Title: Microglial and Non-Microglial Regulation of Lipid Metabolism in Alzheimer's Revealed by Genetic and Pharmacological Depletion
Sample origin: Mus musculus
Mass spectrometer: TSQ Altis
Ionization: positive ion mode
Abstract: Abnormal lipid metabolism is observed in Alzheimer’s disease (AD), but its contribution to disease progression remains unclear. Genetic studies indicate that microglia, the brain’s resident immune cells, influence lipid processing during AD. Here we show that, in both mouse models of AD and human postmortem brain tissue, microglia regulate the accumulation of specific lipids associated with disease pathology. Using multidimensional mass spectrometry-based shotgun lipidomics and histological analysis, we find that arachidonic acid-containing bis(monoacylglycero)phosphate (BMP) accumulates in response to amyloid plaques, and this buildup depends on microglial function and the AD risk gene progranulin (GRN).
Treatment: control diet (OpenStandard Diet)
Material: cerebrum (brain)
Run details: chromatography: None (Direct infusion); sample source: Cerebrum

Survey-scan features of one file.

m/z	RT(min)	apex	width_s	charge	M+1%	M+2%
819.2	0.10	9.5e4	4	-	-	-
671.4	0.14	1.2e6	3	1	56	-
670.4	0.14	1.1e6	3	-	-	-
821.9	0.14	7.9e4	4	-	-	-
710.7	0.16	9.7e4	7	-	-	-
733.6	0.17	1.1e5	4	-	-	-
688.7	0.19	1.1e5	4	-	-	-
774.8	0.19	6.9e4	7	-	-	-
699.4	0.21	1.2e5	8	-	-	-
820.8	0.23	1.0e5	8	-	-	-
627.7	0.23	1.0e5	5	-	-	-
519.2	0.25	2.8e6	3	1	38	-
518.3	0.25	9.0e5	3	-	-	-
686.4	0.28	1.1e6	3	-	-	-
685.4	0.28	4.9e5	3	-	-	-
